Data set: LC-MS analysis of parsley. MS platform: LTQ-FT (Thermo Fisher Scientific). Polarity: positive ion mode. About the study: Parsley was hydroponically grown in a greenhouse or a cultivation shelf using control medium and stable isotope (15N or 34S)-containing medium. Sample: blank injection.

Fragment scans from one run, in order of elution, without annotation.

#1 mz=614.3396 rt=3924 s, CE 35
m/z 596.385; 100 / 597.418; 33 / 469.309; 24 / 512.383; 21 / 567.504; 19 / 595.195; 17 / 558.190; 16 / 568.331; 16 / 569.240; 15 / 573.307; 14 / 554.668; 13 / 497.402; 11 / 576.693; 10 / 293.292; 9 / 486.736; 9 / 371.386; 8 / 600.327; 7 / 343.800; 7.

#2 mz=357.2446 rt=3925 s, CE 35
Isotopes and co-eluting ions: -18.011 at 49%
m/z 339.405; 100 / 321.394; 8 / 245.137; 4 / 314.348; 4 / 328.382; 3 / 297.193; 2 / 263.194; 1 / 329.346; 1 / 320.709; 1 / 269.248; 1 / 149.007; 1.

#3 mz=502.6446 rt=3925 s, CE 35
m/z 484.404; 100 / 485.344; 56 / 456.015; 42 / 461.133; 26 / 493.427; 18 / 459.695; 13 / 413.005; 12 / 442.661; 11 / 474.447; 8 / 466.378; 7 / 387.456; 6 / 457.207; 6 / 429.746; 5 / 438.132; 5 / 424.365; 5 / 329.996; 5 / 261.259; 4 / 473.242; 4.

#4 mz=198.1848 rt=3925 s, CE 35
m/z 82.979; 100 / 97.109; 76 / 80.940; 55 / 121.096; 48 / 68.973; 47 / 93.006; 39 / 107.101; 39 / 94.968; 37 / 111.011; 37 / 113.993; 34 / 128.046; 26 / 100.090; 24 / 157.002; 23 / 180.141; 21 / 86.041; 20 / 125.098; 20 / 79.025; 19 / 156.166; 18.

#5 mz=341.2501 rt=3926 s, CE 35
m/z 325.328; 100 / 307.360; 4 / 247.116; 1.

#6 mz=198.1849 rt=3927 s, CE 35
m/z 82.999; 100 / 96.942; 99 / 69.001; 57 / 107.021; 57 / 121.069; 51 / 95.017; 48 / 93.053; 44 / 111.065; 41 / 81.057; 38 / 156.987; 35 / 72.086; 33 / 114.093; 31 / 100.105; 30 / 180.193; 30 / 78.934; 23 / 134.968; 22 / 86.069; 21 / 125.116; 20.

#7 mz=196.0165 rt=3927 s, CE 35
m/z 154.922; 100 / 137.993; 86 / 177.066; 20 / 138.918; 16 / 178.193; 10 / 134.979; 10 / 151.960; 5 / 165.211; 5 / 149.129; 5 / 173.026; 5 / 120.940; 4 / 124.029; 4 / 178.887; 4 / 150.032; 4 / 110.040; 3 / 167.954; 3 / 167.215; 3 / 163.157; 3.

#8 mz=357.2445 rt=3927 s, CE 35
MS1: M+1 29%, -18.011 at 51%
m/z 339.338; 100 / 321.348; 9 / 245.171; 4 / 263.147; 3 / 316.078; 3 / 269.330; 3 / 328.408; 2 / 303.367; 2 / 348.128; 1 / 333.671; 1 / 315.355; 1 / 329.172; 1 / 283.214; 1 / 265.090; 1.

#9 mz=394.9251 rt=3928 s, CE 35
m/z 377.300; 100 / 376.420; 37 / 307.129; 4 / 354.064; 4 / 348.896; 3 / 359.309; 3 / 295.154; 3 / 365.261; 3 / 353.284; 3 / 337.349; 3 / 367.224; 3 / 335.122; 2 / 207.063; 2 / 259.270; 2 / 321.297; 2 / 255.249; 2 / 282.278; 2 / 260.251; 2.

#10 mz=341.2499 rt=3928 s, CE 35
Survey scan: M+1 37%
m/z 325.331; 100 / 307.251; 3 / 282.319; 2 / 247.264; 1 / 269.288; 1.

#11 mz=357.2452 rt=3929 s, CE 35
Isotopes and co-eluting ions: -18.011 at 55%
m/z 339.336; 100 / 321.223; 11 / 245.285; 4 / 263.297; 4 / 315.690; 4 / 314.392; 3 / 311.165; 2 / 297.350; 1 / 135.051; 1 / 269.256; 1 / 255.274; 1.

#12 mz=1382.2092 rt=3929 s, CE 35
m/z 1337.668; 100.

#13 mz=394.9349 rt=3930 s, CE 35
m/z 377.336; 100 / 353.293; 4 / 349.282; 4 / 255.208; 3 / 337.314; 3 / 243.103; 3 / 335.364; 2 / 299.115; 2 / 187.145; 2 / 199.227; 2 / 155.108; 2 / 359.169; 2 / 363.043; 2 / 334.139; 2 / 147.128; 2 / 341.417; 1 / 362.068; 1 / 393.123; 1.

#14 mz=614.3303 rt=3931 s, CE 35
m/z 596.474; 100 / 595.420; 77 / 605.551; 51 / 568.454; 36 / 555.799; 25 / 553.590; 20 / 597.455; 19 / 604.725; 13 / 582.622; 11 / 585.691; 11 / 335.046; 11 / 509.707; 10 / 533.292; 10 / 375.370; 10 / 462.837; 10 / 535.594; 9 / 508.897; 9 / 314.923; 9.

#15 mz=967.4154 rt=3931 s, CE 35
m/z 949.452; 100 / 894.059; 18 / 605.807; 17 / 565.313; 15 / 909.184; 15 / 793.127; 9 / 844.456; 9 / 812.865; 8 / 940.194; 7 / 616.328; 6 / 711.623; 5 / 727.252; 4 / 879.044; 4 / 638.695; 2.

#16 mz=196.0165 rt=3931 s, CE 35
m/z 154.880; 100 / 138.115; 98 / 177.013; 25 / 184.061; 19 / 178.131; 18 / 139.093; 13 / 172.879; 5 / 168.185; 4 / 133.036; 4 / 88.953; 4 / 186.900; 4 / 125.107; 4 / 110.004; 4 / 135.101; 4 / 161.181; 3 / 149.107; 3 / 167.193; 3 / 80.994; 3.

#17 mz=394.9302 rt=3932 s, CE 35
m/z 377.395; 100 / 255.173; 4 / 335.247; 3 / 354.192; 3 / 307.096; 3 / 366.278; 3 / 348.386; 3 / 338.968; 3 / 300.125; 3 / 199.196; 3 / 319.250; 2 / 159.137; 2 / 289.091; 2 / 363.275; 2 / 349.243; 2 / 297.335; 2 / 351.212; 2 / 296.338; 2.

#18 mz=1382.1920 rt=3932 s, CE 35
m/z 1188.629; 100 / 1211.087; 73 / 1097.007; 41.

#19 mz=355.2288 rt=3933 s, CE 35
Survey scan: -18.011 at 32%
m/z 337.205; 100 / 313.766; 17 / 243.160; 3 / 261.279; 3 / 267.062; 2 / 331.110; 2 / 241.123; 2 / 161.142; 2 / 309.360; 2 / 149.195; 2 / 331.910; 2 / 175.197; 1 / 323.327; 1 / 173.169; 1 / 284.926; 1 / 187.063; 1 / 146.904; 1.

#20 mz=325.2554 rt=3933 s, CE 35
m/z 269.191; 100 / 268.151; 31 / 307.342; 19 / 247.281; 7 / 213.072; 5 / 306.735; 3 / 109.055; 3 / 289.152; 3 / 151.041; 2 / 135.118; 2 / 283.930; 2 / 171.139; 2 / 237.258; 2 / 283.123; 2 / 223.106; 2 / 142.976; 1 / 211.219; 1 / 297.185; 1.

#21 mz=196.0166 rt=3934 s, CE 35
m/z 154.910; 100 / 138.002; 82 / 177.188; 22 / 178.168; 18 / 137.066; 12 / 184.124; 12 / 139.064; 11 / 124.100; 7 / 151.029; 7 / 167.799; 6 / 172.937; 6 / 151.963; 5 / 163.087; 5 / 110.944; 5 / 110.086; 4 / 132.952; 3 / 94.977; 3 / 159.072; 3.

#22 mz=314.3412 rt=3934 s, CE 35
m/z 296.342; 100 / 272.737; 4 / 268.167; 2 / 252.101; 1.

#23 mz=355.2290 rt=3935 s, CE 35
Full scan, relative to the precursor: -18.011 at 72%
m/z 337.183; 100 / 327.390; 20 / 313.980; 15 / 319.303; 5 / 313.309; 5 / 266.977; 4 / 331.346; 3 / 261.200; 3 / 133.096; 2 / 309.299; 2 / 332.180; 1 / 243.166; 1 / 225.239; 1 / 337.877; 1 / 312.047; 1 / 189.185; 1 / 301.298; 1 / 150.993; 1.

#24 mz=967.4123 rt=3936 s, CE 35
m/z 931.123; 100 / 883.834; 81 / 949.460; 73 / 913.247; 68 / 921.186; 61 / 895.753; 47 / 822.606; 40 / 675.195; 37 / 686.253; 28 / 863.984; 27 / 432.489; 24 / 700.822; 24 / 908.670; 21 / 509.219; 19 / 950.886; 17 / 920.080; 16.

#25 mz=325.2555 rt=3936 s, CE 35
m/z 269.193; 100 / 268.205; 36 / 307.332; 28 / 247.293; 8 / 306.690; 3 / 279.212; 3 / 289.093; 3 / 94.994; 3 / 225.204; 2 / 123.089; 2 / 154.987; 2 / 109.137; 2 / 157.083; 2 / 120.897; 2 / 183.053; 2 / 142.915; 2 / 135.105; 2 / 213.248; 2.

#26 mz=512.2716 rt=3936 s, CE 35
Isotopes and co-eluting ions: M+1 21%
m/z 494.124; 100 / 503.813; 13 / 495.078; 12 / 467.841; 11 / 394.434; 11 / 464.677; 10 / 497.454; 10 / 485.691; 9 / 470.306; 9 / 482.973; 8 / 379.378; 7 / 183.075; 7 / 492.247; 6 / 437.455; 6 / 506.122; 5 / 286.938; 5 / 227.831; 5 / 153.193; 5.

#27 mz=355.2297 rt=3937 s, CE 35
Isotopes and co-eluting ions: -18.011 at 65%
m/z 337.155; 100 / 326.385; 71 / 313.994; 11 / 319.272; 6 / 313.296; 3 / 331.753; 3 / 243.265; 3 / 267.036; 3 / 310.747; 1 / 318.322; 1 / 225.194; 1 / 297.240; 1 / 159.083; 1.

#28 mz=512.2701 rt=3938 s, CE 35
m/z 494.268; 100 / 495.366; 63 / 493.446; 35 / 476.286; 28 / 390.946; 21 / 468.499; 18 / 473.849; 18 / 308.286; 17 / 466.257; 16 / 484.849; 16 / 471.299; 15 / 212.974; 14 / 299.332; 13 / 183.142; 12 / 339.072; 12 / 369.457; 11 / 237.227; 11 / 324.220; 11.

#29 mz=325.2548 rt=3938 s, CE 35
m/z 269.277; 100 / 307.259; 28 / 268.088; 28 / 247.230; 8 / 279.189; 3 / 171.022; 3 / 289.265; 3 / 284.093; 3 / 123.130; 2 / 109.083; 2 / 151.041; 2 / 225.214; 2 / 211.253; 2 / 213.243; 2 / 184.962; 2 / 131.022; 2 / 283.305; 2 / 229.164; 2.

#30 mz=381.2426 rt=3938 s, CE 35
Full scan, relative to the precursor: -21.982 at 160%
m/z 363.391; 100 / 362.334; 11 / 321.297; 5 / 339.658; 4 / 229.251; 3 / 335.154; 3 / 364.230; 3 / 369.148; 2 / 336.752; 2 / 350.992; 2 / 352.881; 2 / 251.184; 2 / 320.208; 2 / 277.291; 2 / 323.311; 2 / 199.018; 2 / 158.914; 1 / 310.797; 1.

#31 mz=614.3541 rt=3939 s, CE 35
m/z 595.729; 100 / 596.419; 83 / 597.412; 48 / 587.151; 45 / 550.869; 29 / 556.257; 28 / 581.809; 24 / 567.635; 22 / 579.054; 19 / 592.154; 18 / 242.813; 16 / 540.376; 13 / 605.254; 12 / 520.947; 12 / 551.506; 11 / 299.165; 11 / 495.808; 11 / 577.481; 11.

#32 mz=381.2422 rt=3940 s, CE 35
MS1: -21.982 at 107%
m/z 363.301; 100 / 339.881; 10 / 307.116; 6 / 251.077; 6 / 323.182; 5 / 321.277; 5 / 334.999; 4 / 249.090; 4 / 345.315; 3 / 366.726; 2 / 364.130; 2 / 286.897; 2 / 222.900; 2 / 209.141; 2 / 281.188; 2 / 360.070; 1 / 336.240; 1 / 147.096; 1.

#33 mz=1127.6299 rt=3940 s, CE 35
m/z 959.068; 100 / 1055.344; 70 / 1107.553; 38 / 1064.046; 34 / 920.490; 24 / 1109.782; 22 / 1025.163; 16 / 1092.381; 10.

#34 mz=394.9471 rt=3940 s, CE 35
m/z 377.321; 100 / 376.376; 25 / 358.295; 3 / 353.312; 3 / 159.004; 3 / 226.922; 2 / 378.298; 2 / 337.302; 2 / 335.262; 2 / 291.192; 2 / 319.196; 2 / 167.141; 2 / 341.199; 2 / 189.030; 2 / 241.144; 2 / 201.156; 1 / 349.195; 1 / 225.968; 1.

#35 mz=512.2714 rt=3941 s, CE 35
m/z 494.341; 100 / 495.301; 70 / 456.972; 53 / 493.191; 51 / 424.372; 33 / 455.384; 32 / 441.445; 23 / 476.813; 22 / 240.292; 21 / 376.870; 18 / 453.427; 18 / 449.008; 17 / 470.961; 15 / 415.385; 13 / 475.883; 13 / 333.078; 10 / 466.254; 10 / 397.319; 10.

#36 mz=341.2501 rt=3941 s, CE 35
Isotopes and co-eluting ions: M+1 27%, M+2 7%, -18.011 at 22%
m/z 323.385; 100 / 322.721; 7 / 305.280; 4 / 135.118; 3 / 161.011; 3 / 231.126; 3 / 121.069; 3 / 149.141; 2 / 109.117; 2 / 175.109; 2 / 147.003; 2 / 217.099; 2 / 245.127; 2 / 123.134; 2 / 189.086; 1 / 299.289; 1 / 203.042; 1 / 107.003; 1.

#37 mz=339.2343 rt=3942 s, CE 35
m/z 321.310; 100 / 303.331; 10 / 245.173; 8 / 311.277; 8 / 173.091; 6 / 295.230; 5 / 146.983; 4 / 159.044; 4 / 135.075; 4 / 298.066; 3 / 243.178; 3 / 213.209; 3 / 187.167; 3 / 121.025; 3 / 229.152; 3 / 279.314; 3 / 133.020; 2 / 149.141; 2.

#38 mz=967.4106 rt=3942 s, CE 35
m/z 909.518; 100 / 921.011; 64 / 774.179; 60 / 698.622; 53 / 799.791; 49 / 929.289; 43 / 938.580; 41 / 888.498; 40 / 898.338; 34 / 852.658; 31 / 905.916; 26 / 907.610; 23 / 949.662; 19 / 497.205; 16 / 951.351; 15 / 936.991; 10 / 817.426; 9.

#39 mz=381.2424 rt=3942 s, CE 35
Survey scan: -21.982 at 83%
m/z 363.425; 100 / 321.225; 6 / 352.955; 5 / 339.155; 4 / 293.231; 4 / 303.967; 4 / 308.255; 3 / 253.289; 3 / 335.261; 3 / 371.407; 3 / 309.364; 3 / 212.017; 3 / 161.072; 2 / 255.274; 2 / 223.151; 2 / 179.058; 2 / 159.033; 2 / 307.367; 2.

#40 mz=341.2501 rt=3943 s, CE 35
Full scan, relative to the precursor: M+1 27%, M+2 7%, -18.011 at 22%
m/z 324.338; 100 / 323.349; 51 / 301.057; 4 / 135.141; 3 / 109.057; 3 / 203.188; 2 / 161.105; 2 / 305.280; 2 / 325.314; 2 / 177.149; 2 / 217.200; 2 / 136.032; 2 / 173.055; 2 / 123.093; 2 / 231.201; 1 / 165.048; 1 / 149.037; 1 / 245.283; 1.

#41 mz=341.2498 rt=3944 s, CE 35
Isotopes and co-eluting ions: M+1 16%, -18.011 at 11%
m/z 323.285; 100 / 247.198; 5 / 135.033; 4 / 121.103; 3 / 161.030; 2 / 109.033; 2 / 146.989; 2 / 245.232; 2 / 217.224; 2 / 189.049; 1 / 174.972; 1 / 231.132; 1 / 183.104; 1 / 205.151; 1.

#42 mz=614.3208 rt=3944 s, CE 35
m/z 596.443; 100 / 595.696; 88 / 591.339; 28 / 597.509; 25 / 581.441; 20 / 314.765; 16 / 361.843; 15 / 577.311; 14 / 252.123; 12 / 570.330; 12 / 567.614; 11 / 509.775; 11 / 548.367; 11 / 569.242; 10 / 410.922; 9 / 571.705; 9 / 388.738; 9 / 521.358; 8.

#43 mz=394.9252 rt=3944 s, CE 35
m/z 377.386; 100 / 341.388; 6 / 335.373; 3 / 349.318; 2 / 348.217; 2 / 337.297; 2 / 358.352; 2 / 267.101; 2 / 203.104; 2 / 201.035; 2 / 283.120; 2 / 243.276; 2 / 279.153; 2 / 351.248; 2 / 285.088; 2 / 338.929; 2 / 329.658; 1 / 367.261; 1.

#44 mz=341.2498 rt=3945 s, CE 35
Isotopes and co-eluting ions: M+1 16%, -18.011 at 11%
m/z 324.286; 100 / 323.261; 45 / 300.702; 5 / 247.268; 3 / 135.007; 3 / 109.126; 3 / 149.146; 3 / 121.092; 3 / 306.317; 3 / 160.983; 2 / 147.047; 2 / 217.157; 2 / 231.224; 2 / 163.043; 2 / 136.028; 1 / 325.322; 1 / 168.996; 1 / 106.954; 1.

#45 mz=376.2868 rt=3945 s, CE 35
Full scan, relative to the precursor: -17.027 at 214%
m/z 358.383; 100 / 313.370; 69 / 334.966; 67 / 341.419; 56 / 357.679; 52 / 359.262; 45 / 352.767; 24 / 214.944; 18 / 254.920; 17 / 334.124; 17 / 336.966; 14 / 192.830; 14 / 340.274; 13 / 330.017; 13 / 249.299; 11 / 278.156; 10 / 304.220; 10 / 349.077; 9.

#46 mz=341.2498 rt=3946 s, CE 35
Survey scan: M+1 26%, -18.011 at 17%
m/z 323.284; 100 / 312.368; 4 / 135.070; 3 / 121.073; 3 / 109.064; 2 / 305.277; 2 / 146.982; 2 / 322.244; 2 / 245.221; 2 / 161.067; 2 / 217.085; 2 / 231.199; 2 / 175.092; 2 / 163.101; 2 / 149.018; 2 / 123.047; 1 / 172.937; 1 / 203.190; 1.

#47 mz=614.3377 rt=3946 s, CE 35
m/z 596.136; 100 / 411.424; 29 / 591.710; 23 / 601.937; 18 / 543.635; 16 / 378.400; 16 / 585.219; 15 / 597.609; 15 / 305.236; 12 / 559.995; 11 / 596.964; 10 / 315.182; 10 / 569.927; 9 / 366.931; 9 / 525.673; 9 / 221.006; 9 / 567.606; 8 / 465.071; 8.

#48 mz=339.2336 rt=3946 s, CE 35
m/z 321.355; 100 / 281.212; 7 / 303.264; 6 / 245.285; 5 / 146.992; 5 / 311.297; 4 / 293.291; 4 / 187.142; 3 / 173.079; 3 / 241.157; 3 / 255.194; 3 / 203.201; 3 / 239.057; 3 / 295.245; 2 / 159.003; 2 / 322.339; 2 / 243.218; 2 / 135.036; 2.

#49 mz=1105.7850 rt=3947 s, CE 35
m/z 1086.984; 100 / 1087.620; 54 / 1050.421; 48 / 931.532; 46 / 1007.371; 45 / 1040.916; 39 / 962.103; 38 / 505.317; 31 / 941.189; 26 / 679.862; 17 / 810.308; 14 / 844.687; 12 / 523.356; 11.

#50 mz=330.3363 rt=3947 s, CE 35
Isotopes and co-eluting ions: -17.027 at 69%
m/z 312.370; 100 / 268.329; 5 / 106.077; 5 / 313.303; 4 / 102.131; 3 / 288.747; 2 / 284.321; 2 / 194.098; 1 / 271.110; 1 / 310.231; 1.

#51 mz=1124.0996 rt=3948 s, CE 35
m/z 812.487; 100 / 991.242; 62 / 1110.863; 47 / 992.494; 40 / 543.390; 18 / 518.312; 16 / 880.298; 16 / 1022.901; 13 / 1054.309; 11 / 1095.831; 7.

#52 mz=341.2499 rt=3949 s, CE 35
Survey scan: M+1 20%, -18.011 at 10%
m/z 324.391; 100 / 323.314; 48 / 314.367; 48 / 121.081; 4 / 313.264; 3 / 247.289; 3 / 149.067; 3 / 109.109; 2 / 301.032; 2 / 146.983; 2 / 217.184; 2 / 135.046; 2 / 286.898; 2 / 245.280; 2 / 244.192; 2 / 204.196; 2 / 122.044; 2 / 160.978; 1.

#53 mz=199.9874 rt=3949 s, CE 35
m/z 158.868; 100 / 182.095; 5 / 157.121; 2 / 83.997; 2 / 83.086; 2 / 98.085; 2 / 80.973; 2 / 96.952; 2 / 112.034; 1 / 171.030; 1 / 121.133; 1 / 181.140; 1 / 172.147; 1 / 143.089; 1 / 68.977; 1.

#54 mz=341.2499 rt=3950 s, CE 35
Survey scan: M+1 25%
m/z 325.324; 100 / 307.226; 4 / 247.278; 2.

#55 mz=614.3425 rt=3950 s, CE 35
m/z 596.475; 100 / 597.481; 50 / 595.430; 46 / 505.252; 29 / 509.051; 23 / 605.113; 21 / 606.515; 19 / 567.230; 18 / 309.089; 17 / 493.238; 16 / 248.911; 13 / 481.380; 13 / 539.467; 12 / 506.900; 11 / 568.015; 11 / 577.951; 11 / 335.415; 10 / 570.270; 10.

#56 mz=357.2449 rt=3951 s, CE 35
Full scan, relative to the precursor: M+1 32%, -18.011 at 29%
m/z 339.396; 100 / 321.273; 12 / 245.036; 5 / 328.285; 3 / 283.236; 1 / 269.128; 1 / 297.357; 1.

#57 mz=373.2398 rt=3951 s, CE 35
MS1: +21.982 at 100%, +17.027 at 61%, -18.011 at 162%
m/z 355.362; 100 / 354.429; 80 / 337.245; 26 / 313.160; 24 / 331.919; 13 / 356.719; 9 / 364.347; 9 / 310.349; 8 / 311.303; 7 / 322.983; 7 / 298.195; 6 / 284.014; 6 / 329.351; 5 / 177.202; 5 / 269.121; 5 / 330.083; 5 / 283.259; 4 / 155.153; 4.

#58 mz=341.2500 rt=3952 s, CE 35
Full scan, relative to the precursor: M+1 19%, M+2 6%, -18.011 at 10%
m/z 325.356; 100 / 307.237; 3 / 247.170; 1.

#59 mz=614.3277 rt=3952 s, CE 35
m/z 596.065; 100 / 586.977; 57 / 596.795; 44 / 595.084; 40 / 569.407; 20 / 568.424; 19 / 454.473; 17 / 591.085; 16 / 574.665; 16 / 577.300; 13 / 563.586; 12 / 390.116; 11 / 493.358; 11 / 409.147; 10 / 557.855; 10 / 401.041; 9 / 446.679; 9 / 371.410; 8.

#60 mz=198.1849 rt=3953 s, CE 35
m/z 83.014; 100 / 97.023; 69 / 107.050; 63 / 121.111; 55 / 95.047; 55 / 69.019; 52 / 80.931; 46 / 93.059; 38 / 113.998; 36 / 157.034; 33 / 111.033; 33 / 100.043; 29 / 180.073; 29 / 79.014; 26 / 128.093; 23 / 125.139; 22 / 72.039; 17 / 156.082; 17.

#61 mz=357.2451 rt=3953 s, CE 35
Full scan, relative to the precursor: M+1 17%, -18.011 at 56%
m/z 339.293; 100 / 321.367; 10 / 315.791; 5 / 314.189; 4 / 245.075; 4 / 340.368; 4 / 348.211; 2 / 329.279; 2 / 184.930; 1 / 259.167; 1.

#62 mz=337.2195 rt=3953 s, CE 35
m/z 319.357; 100 / 243.174; 9 / 295.287; 8 / 309.172; 6 / 318.339; 6 / 237.222; 5 / 261.274; 5 / 159.119; 5 / 131.003; 4 / 291.289; 4 / 328.290; 4 / 279.079; 4 / 239.232; 4 / 187.009; 4 / 145.139; 4 / 201.034; 4 / 293.231; 3 / 301.237; 3.

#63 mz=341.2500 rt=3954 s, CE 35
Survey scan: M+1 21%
m/z 325.342; 100 / 315.389; 4 / 247.217; 1 / 306.766; 1.

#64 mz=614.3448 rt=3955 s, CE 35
m/z 595.975; 100 / 597.109; 58 / 567.829; 20 / 602.578; 17 / 605.176; 17 / 510.481; 17 / 568.717; 16 / 595.124; 15 / 521.395; 14 / 577.793; 13 / 344.017; 12 / 267.181; 12 / 599.764; 11 / 556.552; 11 / 362.221; 10 / 555.429; 9 / 464.411; 9 / 475.509; 9.

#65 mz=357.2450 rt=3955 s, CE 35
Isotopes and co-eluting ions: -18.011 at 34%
m/z 339.359; 100 / 321.309; 9 / 314.377; 4 / 340.383; 4 / 263.272; 2 / 245.136; 2 / 316.010; 2 / 297.204; 1 / 303.255; 1 / 315.348; 1 / 227.085; 1 / 120.959; 1.

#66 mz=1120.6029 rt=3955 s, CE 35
m/z 1102.168; 100 / 1105.826; 61 / 1102.990; 35 / 1046.392; 30 / 557.590; 26 / 553.284; 18 / 1086.163; 15 / 973.950; 12 / 990.098; 11 / 947.943; 9 / 1010.810; 8.

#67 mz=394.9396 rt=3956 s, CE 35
m/z 377.350; 100 / 293.274; 3 / 348.802; 3 / 385.773; 3 / 353.177; 3 / 359.165; 2 / 379.929; 2 / 337.258; 2 / 283.228; 2 / 158.907; 2 / 279.173; 2 / 301.346; 1 / 280.185; 1 / 330.667; 1 / 281.007; 1 / 379.319; 1 / 173.103; 1 / 363.308; 1.

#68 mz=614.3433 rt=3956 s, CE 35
m/z 596.498; 100 / 595.449; 60 / 597.277; 50 / 578.901; 30 / 327.315; 19 / 567.513; 17 / 486.037; 16 / 450.291; 15 / 585.689; 15 / 572.832; 14 / 458.773; 14 / 568.606; 14 / 369.383; 14 / 590.648; 14 / 500.356; 12 / 379.163; 11 / 292.949; 10 / 351.011; 10.

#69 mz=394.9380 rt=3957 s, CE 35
m/z 377.347; 100 / 376.229; 15 / 359.045; 3 / 335.368; 2 / 172.998; 2 / 187.143; 2 / 350.261; 2 / 352.923; 1 / 295.211; 1 / 251.269; 1 / 341.423; 1 / 275.230; 1 / 339.252; 1 / 159.180; 1 / 227.186; 1 / 201.140; 1 / 348.729; 1 / 265.286; 1.

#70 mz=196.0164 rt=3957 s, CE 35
m/z 138.097; 100 / 154.979; 96 / 176.953; 18 / 178.023; 13 / 138.976; 11 / 166.827; 10 / 151.999; 10 / 135.043; 7 / 151.179; 5 / 153.037; 5 / 133.051; 4 / 110.081; 3 / 161.201; 3 / 124.078; 3 / 149.194; 3 / 180.058; 3 / 168.182; 2 / 88.992; 2.

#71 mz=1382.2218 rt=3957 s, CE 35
m/z 1338.024; 100.

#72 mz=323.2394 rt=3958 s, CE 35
m/z 305.277; 100 / 308.301; 19 / 109.089; 16 / 245.274; 16 / 239.201; 15 / 121.110; 14 / 268.220; 13 / 287.271; 12 / 265.268; 12 / 149.103; 12 / 295.304; 10 / 209.043; 10 / 107.091; 9 / 277.183; 9 / 122.897; 9 / 183.057; 8 / 280.833; 8 / 169.194; 7.

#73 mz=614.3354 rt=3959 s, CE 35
m/z 596.473; 100 / 595.720; 76 / 597.305; 38 / 581.696; 17 / 540.798; 15 / 565.328; 15 / 427.109; 15 / 521.198; 13 / 509.888; 13 / 301.094; 12 / 524.140; 11 / 590.484; 11 / 555.637; 11 / 542.005; 10 / 308.880; 10 / 371.347; 10 / 486.034; 10 / 593.162; 10.

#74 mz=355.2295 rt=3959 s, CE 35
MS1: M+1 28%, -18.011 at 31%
m/z 337.268; 100 / 326.402; 72 / 327.391; 24 / 313.836; 20 / 336.362; 12 / 319.174; 4 / 243.210; 3 / 225.260; 2 / 331.207; 2 / 261.143; 2 / 309.357; 2 / 297.196; 2 / 161.161; 2 / 311.376; 1 / 145.067; 1 / 171.170; 1 / 332.047; 1 / 159.050; 1.
